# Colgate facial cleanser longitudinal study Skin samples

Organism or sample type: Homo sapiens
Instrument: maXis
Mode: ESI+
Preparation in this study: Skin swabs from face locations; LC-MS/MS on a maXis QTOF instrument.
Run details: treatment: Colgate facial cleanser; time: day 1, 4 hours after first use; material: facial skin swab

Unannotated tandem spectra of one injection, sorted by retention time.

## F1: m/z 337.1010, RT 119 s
[135.124,154];[136.093,137];[161.078,172];
[174.100,81];[195.113,102];[231.134,109];
[233.222,135];[277.121,92];[279.131,157];
[318.133,83];[321.240,91];[335.173,191];
[335.228,94];[337.099,999]

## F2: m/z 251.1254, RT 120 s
[120.043,39];[125.116,162];[143.088,190];
[186.042,143];[190.115,215];[200.018,83];
[204.085,162];[230.029,143];[240.117,99];
[242.090,264];[251.129,999]

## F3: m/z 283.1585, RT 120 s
[133.085,477];[139.097,724];[201.119,568];
[223.091,513];[225.107,614];[225.209,532];
[238.210,550];[241.002,559];[264.115,816];
[265.140,678];[265.166,816];[265.265,788];
[266.240,586];[281.151,999]

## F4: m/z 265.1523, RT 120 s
[86.087,306];[120.084,999];[159.073,187];
[167.089,230];[175.137,198];[191.117,291];
[197.133,244];[209.121,334];[212.127,191];
[219.142,219];[221.129,201];[229.109,209];
[229.137,561];[247.180,230]

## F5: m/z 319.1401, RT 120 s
[85.037,90];[102.044,76];[144.107,67];
[165.062,70];[173.130,65];[187.083,69];
[188.073,72];[189.136,70];[239.090,62];
[248.155,66];[267.157,63];[298.037,66];
[303.141,157];[319.137,999]

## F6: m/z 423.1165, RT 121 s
[123.027,189];[139.026,180];[139.036,220];
[139.061,148];[165.055,277];[207.059,130];
[223.077,189];[224.100,182];[233.035,131];
[291.082,999];[291.130,354];[292.058,122];
[292.089,162];[292.120,168]

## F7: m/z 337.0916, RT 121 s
[130.070,604];[206.080,549];[230.119,747];
[251.063,538];[253.070,615];[253.094,890];
[267.065,944];[275.175,538];[289.089,999];
[319.126,802];[319.167,648];[321.147,538];
[335.111,527];[335.194,703]

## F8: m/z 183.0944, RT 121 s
[97.960,880];[99.041,526];[109.100,848];
[123.056,687];[123.078,623];[125.059,999];
[140.937,623];[155.078,558];[155.099,623];
[160.976,677];[165.016,752]

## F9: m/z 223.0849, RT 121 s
[107.089,653];[135.126,945];[141.082,533];
[159.075,413];[163.155,759];[182.970,533];
[183.031,999];[188.138,986];[207.185,519]

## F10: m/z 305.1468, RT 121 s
[81.073,744];[93.051,500];[120.084,555];
[129.068,555];[135.023,622];[137.041,789];
[138.065,555];[155.044,844];[167.080,589];
[199.045,999];[206.137,822];[239.075,844];
[286.165,766];[303.107,733]

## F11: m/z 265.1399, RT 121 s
[120.077,488];[121.056,208];[147.089,191];
[166.070,422];[180.093,195];[194.109,297];
[211.114,204];[222.111,181];[224.173,247];
[229.112,280];[247.149,290];[249.079,267];
[249.134,237];[265.143,999]

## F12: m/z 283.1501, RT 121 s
[89.047,999];[134.092,506];[136.124,465];
[143.096,424];[149.143,486];[165.087,397];
[177.115,568];[193.103,397];[210.029,554];
[219.135,458];[264.239,684];[267.145,472];
[281.109,794];[281.156,417]
